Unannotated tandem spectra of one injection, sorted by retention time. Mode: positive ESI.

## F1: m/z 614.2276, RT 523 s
pk 129.990 185
pk 161.009 182
pk 283.841 197
pk 372.180 189
pk 390.191 450
pk 391.189 254
pk 392.199 212
pk 403.190 189
pk 412.284 216
pk 420.235 201
pk 446.264 303
pk 447.279 174
pk 462.102 193
pk 479.130 189
pk 502.314 999
pk 503.319 689
pk 528.203 212
pk 611.422 201

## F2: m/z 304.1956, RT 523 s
pk 109.025 164
pk 166.123 39
pk 172.101 343
pk 195.911 281
pk 212.236 999
pk 213.009 117
pk 213.235 336
pk 213.258 195
pk 247.115 390
pk 254.047 312
pk 272.148 273
pk 276.129 312
pk 288.129 250
pk 291.062 351
pk 302.278 367

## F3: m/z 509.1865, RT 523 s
pk 149.120 651
pk 155.060 560
pk 242.287 696
pk 255.238 651
pk 255.871 651
pk 271.226 590
pk 288.139 530
pk 289.178 530
pk 343.245 560
pk 371.156 969
pk 397.221 590
pk 397.904 636
pk 421.206 651
pk 467.332 712
pk 506.341 545
pk 507.278 651
pk 507.341 999
pk 507.417 545

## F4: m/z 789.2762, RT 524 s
pk 100.941 512
pk 158.965 632
pk 161.100 777
pk 173.069 529
pk 220.214 478
pk 226.953 999
pk 233.084 768
pk 251.099 598
pk 283.278 487
pk 285.151 495
pk 317.177 478
pk 394.149 487
pk 505.273 615
pk 617.401 623
pk 618.413 538
pk 728.525 495
pk 787.548 581
pk 787.565 820

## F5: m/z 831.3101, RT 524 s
pk 143.042 300
pk 148.067 306
pk 173.092 312
pk 200.952 362
pk 225.129 325
pk 226.949 349
pk 226.973 337
pk 315.161 300
pk 355.049 343
pk 388.880 325
pk 476.280 368
pk 481.280 300
pk 545.282 325
pk 607.351 468
pk 719.463 999
pk 828.596 418
pk 829.564 462
pk 829.634 456

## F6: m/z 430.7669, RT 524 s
pk 131.849 398
pk 158.966 737
pk 165.019 49
pk 177.029 582
pk 209.025 456
pk 248.246 184
pk 295.124 252
pk 297.268 340
pk 311.294 999
pk 312.294 757
pk 313.238 407
pk 387.272 359
pk 428.265 291
pk 428.306 359
pk 428.352 291

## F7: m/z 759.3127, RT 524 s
pk 108.076 333
pk 153.152 439
pk 216.923 373
pk 256.148 353
pk 265.964 353
pk 352.892 479
pk 446.252 340
pk 472.284 519
pk 518.320 346
pk 532.282 373
pk 534.843 386
pk 535.327 399
pk 535.372 493
pk 585.396 346
pk 691.470 486
pk 736.177 373
pk 756.516 999
pk 757.469 726

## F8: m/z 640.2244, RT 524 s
pk 136.120 505
pk 138.014 536
pk 155.019 526
pk 159.063 463
pk 226.940 463
pk 233.927 452
pk 249.147 463
pk 255.242 515
pk 283.264 999
pk 311.149 515
pk 311.262 505
pk 371.155 652
pk 537.424 494
pk 596.470 452
pk 606.354 526
pk 606.398 484
pk 607.373 452
pk 621.021 547

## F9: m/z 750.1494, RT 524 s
pk 127.160 75
pk 129.984 80
pk 226.954 138
pk 243.939 119
pk 301.210 80
pk 315.065 75
pk 369.205 75
pk 442.304 75
pk 612.554 79
pk 622.341 84
pk 693.346 90
pk 694.348 100
pk 709.381 999
pk 710.389 313
pk 711.387 352
pk 712.370 87
pk 736.031 96
pk 747.544 125

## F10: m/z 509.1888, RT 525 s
pk 109.042 445
pk 116.055 363
pk 128.953 336
pk 135.012 400
pk 165.093 327
pk 171.063 382
pk 172.117 518
pk 289.794 327
pk 334.245 445
pk 344.965 354
pk 371.161 372
pk 372.159 345
pk 377.218 372
pk 383.202 336
pk 438.270 391
pk 469.327 345
pk 506.336 427
pk 507.344 999

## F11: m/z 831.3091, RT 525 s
pk 134.998 473
pk 147.102 536
pk 173.082 641
pk 216.102 515
pk 226.951 757
pk 327.241 515
pk 362.912 579
pk 421.141 484
pk 455.715 515
pk 496.248 484
pk 533.275 494
pk 590.341 673
pk 607.337 799
pk 608.338 621
pk 608.497 505
pk 657.419 621
pk 719.469 999
pk 828.552 663

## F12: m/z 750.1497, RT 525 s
pk 156.115 80
pk 158.966 118
pk 175.958 72
pk 191.142 73
pk 202.878 67
pk 226.949 121
pk 315.052 100
pk 333.085 74
pk 385.266 74
pk 409.246 81
pk 621.408 72
pk 694.344 99
pk 709.377 999
pk 709.467 74
pk 710.372 206
pk 711.373 546
pk 712.370 154
pk 747.484 89

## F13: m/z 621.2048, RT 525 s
pk 122.064 295
pk 128.953 310
pk 148.011 446
pk 173.084 333
pk 175.225 454
pk 186.087 303
pk 217.083 310
pk 226.953 318
pk 282.271 348
pk 309.253 303
pk 370.813 386
pk 372.966 386
pk 407.903 341
pk 447.307 310
pk 553.221 348
pk 614.723 318
pk 619.421 999
pk 619.628 303

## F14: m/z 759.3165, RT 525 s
pk 175.085 709
pk 216.914 505
pk 226.953 505
pk 227.955 515
pk 261.942 601
pk 299.069 580
pk 390.117 505
pk 423.181 612
pk 535.339 956
pk 536.307 720
pk 625.428 612
pk 647.447 816
pk 648.440 590
pk 648.488 505
pk 650.461 548
pk 689.496 580
pk 757.451 999
pk 757.544 623

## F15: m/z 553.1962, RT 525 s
pk 158.965 140
pk 175.027 133
pk 185.073 121
pk 216.924 121
pk 234.823 126
pk 244.722 114
pk 339.399 116
pk 431.988 126
pk 441.221 491
pk 452.936 128
pk 459.973 137
pk 482.254 119
pk 497.277 999
pk 498.278 540
pk 515.290 158
pk 550.630 356
pk 551.369 165
pk 551.628 382

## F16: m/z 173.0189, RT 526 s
pk 116.066 364
pk 117.059 336
pk 118.065 523
pk 128.063 476
pk 141.049 411
pk 145.077 831
pk 145.094 570
pk 156.080 588
pk 157.086 999
pk 158.098 486
pk 159.087 756
pk 160.101 681
pk 170.102 448

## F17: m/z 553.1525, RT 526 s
pk 158.962 77
pk 161.112 92
pk 175.040 85
pk 199.083 92
pk 264.280 87
pk 283.077 77
pk 286.139 99
pk 331.181 77
pk 343.134 82
pk 441.220 347
pk 497.279 999
pk 498.284 396
pk 499.278 160
pk 550.633 398
pk 551.307 82
pk 551.355 241
pk 551.389 99
pk 551.628 294

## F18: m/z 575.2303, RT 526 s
pk 129.983 269
pk 158.971 281
pk 307.104 449
pk 316.150 269
pk 334.165 341
pk 351.181 502
pk 358.296 401
pk 363.177 287
pk 371.152 365
pk 401.473 287
pk 420.165 299
pk 439.149 353
pk 463.305 999
pk 464.312 383
pk 483.093 263
pk 534.843 365
pk 573.018 317
pk 573.409 419

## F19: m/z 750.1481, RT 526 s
pk 158.963 90
pk 200.966 96
pk 226.948 136
pk 227.953 107
pk 387.204 115
pk 525.357 99
pk 653.311 100
pk 653.968 93
pk 693.341 340
pk 694.343 199
pk 695.349 155
pk 696.338 96
pk 709.377 999
pk 710.385 920
pk 711.380 689
pk 712.380 496
pk 713.380 181
pk 747.561 130

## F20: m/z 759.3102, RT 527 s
pk 143.077 469
pk 197.061 407
pk 219.102 433
pk 226.949 424
pk 242.925 557
pk 267.154 513
pk 391.289 495
pk 535.316 831
pk 536.310 460
pk 619.301 442
pk 647.440 539
pk 647.498 787
pk 648.448 433
pk 691.849 628
pk 698.361 424
pk 756.541 999
pk 757.457 663
pk 757.538 849

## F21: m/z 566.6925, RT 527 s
pk 162.942 158
pk 170.931 147
pk 172.114 139
pk 193.194 170
pk 208.202 170
pk 226.790 177
pk 226.952 540
pk 346.234 143
pk 354.235 154
pk 429.332 185
pk 495.255 174
pk 513.063 204
pk 518.387 189
pk 532.374 201
pk 563.369 999
pk 563.879 154
pk 564.384 255
pk 564.579 170

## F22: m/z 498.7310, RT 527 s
pk 158.961 807
pk 220.013 980
pk 251.048 864
pk 255.227 634
pk 261.771 864
pk 279.905 730
pk 283.265 922
pk 289.204 634
pk 293.137 845
pk 301.130 711
pk 307.097 672
pk 316.391 653
pk 354.224 749
pk 385.160 807
pk 458.340 768
pk 467.077 788
pk 495.308 749
pk 496.825 999

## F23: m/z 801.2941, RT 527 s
pk 97.062 494
pk 99.045 674
pk 108.082 595
pk 124.924 572
pk 158.961 999
pk 226.953 685
pk 255.937 584
pk 259.917 516
pk 306.880 471
pk 373.147 572
pk 430.290 528
pk 531.346 561
pk 537.400 494
pk 644.859 494
pk 719.547 539
pk 745.482 494
pk 799.530 662
pk 799.598 685

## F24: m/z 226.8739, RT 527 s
pk 115.050 446
pk 116.971 375
pk 144.076 375
pk 147.121 330
pk 162.987 392
pk 170.078 508
pk 181.085 384
pk 182.094 428
pk 184.115 651
pk 195.101 357
pk 196.092 999
pk 197.109 375
pk 208.110 312
pk 208.794 455
pk 209.103 357
pk 211.120 740
pk 212.123 437
pk 214.140 401

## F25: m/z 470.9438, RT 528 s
pk 108.084 145
pk 116.052 350
pk 119.055 112
pk 129.987 164
pk 141.828 110
pk 143.018 216
pk 172.118 999
pk 173.119 118
pk 174.113 110
pk 184.894 110
pk 218.070 129
pk 238.251 126
pk 270.029 126
pk 285.685 118
pk 330.200 153
pk 467.297 153
pk 469.324 230
pk 469.393 129

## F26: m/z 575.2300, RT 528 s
pk 123.100 178
pk 124.122 197
pk 158.960 189
pk 186.951 159
pk 210.775 189
pk 215.131 212
pk 226.957 182
pk 248.124 201
pk 295.312 212
pk 325.188 189
pk 351.179 454
pk 376.132 212
pk 463.299 999
pk 464.311 261
pk 555.981 163
pk 573.318 155
pk 573.406 454
pk 573.478 246

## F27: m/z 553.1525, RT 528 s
pk 130.163 219
pk 217.115 228
pk 254.237 188
pk 273.153 215
pk 281.008 193
pk 298.341 245
pk 313.185 237
pk 325.092 193
pk 369.210 206
pk 441.210 386
pk 441.245 197
pk 442.216 223
pk 497.272 999
pk 498.283 622
pk 514.010 184
pk 550.629 500
pk 551.396 188
pk 551.635 754

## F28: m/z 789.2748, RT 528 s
pk 122.094 672
pk 132.897 373
pk 158.965 899
pk 162.888 340
pk 215.070 453
pk 226.951 959
pk 235.092 460
pk 243.943 792
pk 251.099 386
pk 279.082 992
pk 297.098 826
pk 315.945 346
pk 617.408 373
pk 678.419 460
pk 729.533 899
pk 730.522 486
pk 786.586 420
pk 787.542 999

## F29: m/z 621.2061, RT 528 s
pk 148.011 315
pk 239.091 315
pk 283.281 307
pk 285.100 353
pk 353.250 315
pk 359.374 315
pk 363.324 415
pk 375.048 461
pk 385.058 361
pk 404.237 330
pk 423.177 307
pk 450.292 361
pk 534.401 323
pk 578.385 353
pk 581.151 300
pk 618.424 415
pk 619.431 999
pk 619.516 530

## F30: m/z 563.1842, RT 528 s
pk 130.156 585
pk 158.964 999
pk 170.006 439
pk 173.079 475
pk 226.952 621
pk 282.279 414
pk 283.278 694
pk 287.157 536
pk 303.227 548
pk 375.943 475
pk 412.239 524
pk 457.224 524
pk 486.379 487
pk 517.422 451
pk 524.368 500
pk 532.341 451
pk 532.879 731
pk 561.387 767

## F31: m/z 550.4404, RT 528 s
pk 152.149 418
pk 298.344 999
pk 310.819 475
pk 325.260 369
pk 385.187 410
pk 401.082 319
pk 407.890 418
pk 430.104 459
pk 441.218 615
pk 479.190 393
pk 480.241 344
pk 481.253 352
pk 491.776 434
pk 497.289 590
pk 498.288 508
pk 511.972 319
pk 519.344 352
pk 547.346 385

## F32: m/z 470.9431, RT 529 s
pk 116.054 417
pk 129.988 174
pk 137.897 109
pk 161.843 91
pk 172.115 999
pk 173.118 193
pk 184.891 100
pk 207.849 98
pk 239.833 106
pk 242.912 93
pk 243.987 117
pk 270.030 100
pk 285.170 89
pk 286.029 119
pk 288.029 104
pk 396.848 98
pk 469.325 189
pk 469.386 96

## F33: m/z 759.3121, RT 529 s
pk 173.079 207
pk 176.037 180
pk 201.118 183
pk 226.949 515
pk 259.907 199
pk 265.118 234
pk 434.262 195
pk 470.365 183
pk 505.364 180
pk 517.307 230
pk 535.323 441
pk 557.381 203
pk 596.853 195
pk 625.910 199
pk 647.442 328
pk 684.481 187
pk 755.622 180
pk 757.542 999

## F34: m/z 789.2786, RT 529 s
pk 127.082 451
pk 226.955 580
pk 233.082 749
pk 234.067 483
pk 261.076 999
pk 262.084 677
pk 277.167 475
pk 279.087 951
pk 280.099 612
pk 300.147 492
pk 346.149 556
pk 393.147 628
pk 505.290 475
pk 617.449 459
pk 674.463 427
pk 786.049 653
pk 786.763 588
pk 787.531 765

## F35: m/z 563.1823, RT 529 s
pk 158.966 621
pk 159.972 540
pk 164.082 567
pk 172.096 527
pk 184.880 540
pk 214.991 581
pk 226.947 648
pk 281.290 999
pk 282.288 513
pk 282.883 594
pk 313.086 608
pk 362.031 621
pk 488.347 635
pk 526.347 608
pk 552.929 594
pk 559.364 567
pk 560.416 608
pk 561.383 918

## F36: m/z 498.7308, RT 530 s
pk 116.051 282
pk 158.962 483
pk 172.114 330
pk 212.085 266
pk 212.239 298
pk 226.947 999
pk 279.246 258
pk 318.149 387
pk 318.280 379
pk 329.253 258
pk 345.224 290
pk 349.177 306
pk 439.169 266
pk 465.216 258
pk 472.335 258
pk 495.339 298
pk 496.300 338
pk 496.351 266

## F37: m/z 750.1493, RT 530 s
pk 331.147 52
pk 387.208 50
pk 471.131 36
pk 489.176 40
pk 522.241 38
pk 631.428 50
pk 653.325 45
pk 654.317 46
pk 655.320 56
pk 693.345 199
pk 694.351 98
pk 695.342 112
pk 696.355 62
pk 709.377 999
pk 710.381 446
pk 711.377 631
pk 712.382 170
pk 713.385 78

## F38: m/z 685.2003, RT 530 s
pk 122.097 455
pk 158.962 465
pk 187.114 455
pk 311.297 514
pk 324.137 504
pk 366.959 445
pk 381.131 465
pk 415.275 445
pk 416.026 425
pk 474.331 445
pk 485.484 465
pk 497.272 425
pk 619.523 485
pk 681.475 425
pk 682.525 593
pk 683.442 999
pk 683.498 445
pk 683.567 534

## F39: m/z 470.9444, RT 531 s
pk 116.052 925
pk 120.123 141
pk 128.140 164
pk 135.002 154
pk 158.965 151
pk 172.116 999
pk 173.117 325
pk 197.975 184
pk 234.040 121
pk 237.079 131
pk 323.106 288
pk 329.206 144
pk 331.220 121
pk 401.237 144
pk 465.452 127
pk 468.282 127
pk 468.480 134
pk 469.323 225

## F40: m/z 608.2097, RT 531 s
pk 135.002 391
pk 191.143 384
pk 255.243 391
pk 265.961 594
pk 283.263 391
pk 301.011 594
pk 315.044 999
pk 334.073 500
pk 335.062 695
pk 496.247 449
pk 522.224 471
pk 523.231 420
pk 545.355 391
pk 549.230 478
pk 564.261 717
pk 565.264 615
pk 566.267 420
pk 605.425 557

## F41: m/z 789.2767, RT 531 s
pk 130.160 454
pk 147.080 376
pk 189.090 460
pk 226.950 511
pk 227.074 314
pk 242.925 303
pk 251.096 325
pk 279.085 999
pk 313.110 309
pk 503.264 527
pk 505.277 449
pk 617.378 342
pk 678.423 286
pk 785.539 314
pk 786.068 348
pk 786.569 359
pk 787.141 281
pk 787.548 443

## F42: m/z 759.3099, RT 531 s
pk 122.097 356
pk 123.115 288
pk 173.079 294
pk 226.948 300
pk 243.949 306
pk 288.145 460
pk 338.083 300
pk 399.218 343
pk 415.032 276
pk 535.328 441
pk 572.979 331
pk 647.448 742
pk 648.452 319
pk 714.380 331
pk 756.496 447
pk 757.183 306
pk 757.497 999
pk 757.545 938

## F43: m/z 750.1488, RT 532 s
pk 315.057 32
pk 331.142 28
pk 387.208 45
pk 471.148 48
pk 487.188 32
pk 631.422 57
pk 653.309 50
pk 654.325 62
pk 655.322 32
pk 693.348 254
pk 694.351 151
pk 695.350 108
pk 696.350 29
pk 709.379 999
pk 710.381 491
pk 711.380 444
pk 712.383 167
pk 713.387 30

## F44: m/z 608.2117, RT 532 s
pk 299.022 619
pk 301.029 856
pk 315.060 815
pk 317.057 624
pk 317.713 327
pk 318.063 476
pk 333.065 600
pk 334.065 392
pk 335.065 999
pk 336.061 380
pk 483.920 333
pk 537.382 422
pk 564.270 630
pk 565.263 921
pk 566.274 488
pk 604.399 404
pk 605.423 565
pk 606.397 488

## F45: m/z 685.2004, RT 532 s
pk 112.910 671
pk 130.998 687
pk 215.079 905
pk 219.087 718
pk 223.082 750
pk 311.321 640
pk 465.247 702
pk 530.374 968
pk 538.351 750
pk 548.391 687
pk 596.115 780
pk 601.423 812
pk 629.052 765
pk 638.054 827
pk 681.423 687
pk 681.975 999
pk 683.441 968
pk 683.514 734

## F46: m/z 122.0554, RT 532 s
pk 106.065 445
pk 107.076 999
pk 108.079 445

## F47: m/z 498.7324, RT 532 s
pk 116.051 206
pk 158.960 999
pk 161.019 206
pk 186.185 174
pk 226.952 291
pk 279.206 180
pk 283.268 174
pk 295.288 248
pk 313.210 291
pk 329.998 206
pk 345.254 217
pk 369.794 190
pk 445.797 185
pk 459.815 180
pk 464.363 180
pk 495.849 185
pk 496.330 222
pk 496.851 217

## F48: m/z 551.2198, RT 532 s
pk 107.968 763
pk 108.084 926
pk 111.044 890
pk 117.057 854
pk 129.986 799
pk 139.106 909
pk 268.102 781
pk 298.348 999
pk 369.079 890
pk 369.206 763
pk 403.133 818
pk 432.096 926
pk 447.240 781
pk 491.246 854
pk 496.332 926
pk 501.405 818
pk 503.323 872
pk 547.822 872

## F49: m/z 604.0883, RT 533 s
pk 191.137 170
pk 230.144 189
pk 287.104 170
pk 299.028 287
pk 300.033 230
pk 301.024 173
pk 315.055 895
pk 316.060 255
pk 317.048 826
pk 333.069 999
pk 335.063 470
pk 505.197 249
pk 563.264 920
pk 564.276 403
pk 565.270 567
pk 601.458 183
pk 601.495 236
pk 602.477 176

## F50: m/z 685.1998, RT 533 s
pk 102.139 830
pk 148.938 774
pk 176.071 760
pk 221.145 591
pk 242.938 591
pk 243.121 577
pk 244.952 577
pk 273.140 577
pk 332.254 633
pk 393.276 704
pk 545.365 901
pk 587.154 732
pk 599.253 661
pk 632.336 577
pk 649.446 577
pk 664.048 718
pk 683.430 830
pk 683.531 999

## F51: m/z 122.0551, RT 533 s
pk 106.065 999
pk 107.040 119
pk 107.072 691
pk 108.074 241
pk 120.081 159

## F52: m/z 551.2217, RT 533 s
pk 162.132 394
pk 165.165 567
pk 227.185 375
pk 270.276 730
pk 298.343 999
pk 315.164 682
pk 365.231 538
pk 368.280 375
pk 369.207 403
pk 377.268 375
pk 383.194 432
pk 429.036 375
pk 434.200 384
pk 447.248 500
pk 451.235 528
pk 459.755 403
pk 518.332 384
pk 548.299 403

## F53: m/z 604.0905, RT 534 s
pk 134.169 307
pk 175.955 250
pk 191.142 375
pk 194.210 291
pk 290.116 250
pk 299.030 765
pk 302.867 265
pk 315.055 890
pk 317.039 525
pk 324.973 286
pk 333.066 999
pk 335.064 879
pk 521.232 359
pk 548.243 390
pk 563.267 973
pk 564.269 359
pk 565.272 562
pk 565.449 286

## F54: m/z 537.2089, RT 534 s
pk 158.957 737
pk 168.941 661
pk 174.123 845
pk 175.125 630
pk 197.973 615
pk 226.757 707
pk 263.026 692
pk 285.345 568
pk 332.933 676
pk 368.126 692
pk 371.154 599
pk 399.207 768
pk 465.238 599
pk 491.317 876
pk 511.950 584
pk 533.854 999
pk 535.331 753
pk 535.382 937

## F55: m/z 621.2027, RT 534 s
pk 191.139 500
pk 299.027 358
pk 310.132 323
pk 315.056 682
pk 316.063 417
pk 333.067 999
pk 334.074 435
pk 335.064 641
pk 336.077 311
pk 460.298 335
pk 521.231 535
pk 522.236 482
pk 523.227 758
pk 524.226 341
pk 525.216 341
pk 591.372 306
pk 619.404 411
pk 619.437 494

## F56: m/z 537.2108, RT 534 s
pk 147.122 628
pk 185.119 571
pk 215.079 699
pk 217.068 628
pk 264.160 671
pk 265.962 657
pk 331.105 599
pk 339.165 828
pk 369.190 856
pk 421.247 828
pk 488.265 599
pk 493.557 614
pk 495.300 685
pk 505.317 628
pk 510.093 642
pk 533.509 671
pk 535.384 999
pk 535.640 756

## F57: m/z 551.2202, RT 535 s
pk 107.968 418
pk 108.078 418
pk 110.069 406
pk 199.792 546
pk 290.133 534
pk 298.348 929
pk 299.349 511
pk 314.192 441
pk 347.158 406
pk 357.144 523
pk 369.198 488
pk 369.228 999
pk 463.686 500
pk 466.270 500
pk 482.259 395
pk 497.278 604
pk 525.294 500
pk 548.391 511

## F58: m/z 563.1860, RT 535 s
pk 137.080 224
pk 158.965 459
pk 165.124 201
pk 173.087 241
pk 214.965 230
pk 226.953 436
pk 251.181 241
pk 263.162 258
pk 281.295 356
pk 282.292 258
pk 289.161 213
pk 331.185 218
pk 357.153 213
pk 389.232 218
pk 490.109 230
pk 545.431 235
pk 561.392 815
pk 561.408 999

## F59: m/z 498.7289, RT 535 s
pk 113.003 430
pk 123.120 398
pk 138.028 451
pk 149.926 354
pk 155.087 473
pk 158.966 999
pk 182.962 473
pk 226.954 580
pk 281.139 344
pk 371.151 354
pk 373.055 311
pk 432.245 236
pk 479.143 398
pk 496.329 365
pk 497.123 322

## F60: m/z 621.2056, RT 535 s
pk 216.919 181
pk 299.029 325
pk 309.382 183
pk 315.058 999
pk 316.060 435
pk 317.056 268
pk 318.057 189
pk 333.068 833
pk 334.072 299
pk 335.066 415
pk 336.067 406
pk 521.218 675
pk 522.230 322
pk 523.222 816
pk 523.294 169
pk 524.227 169
pk 619.394 245
pk 619.447 322

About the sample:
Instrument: maXis
Method: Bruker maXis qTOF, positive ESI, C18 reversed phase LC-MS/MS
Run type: standard
Material: natural product library compound MLS002152902
Data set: NIH Natural Products Library
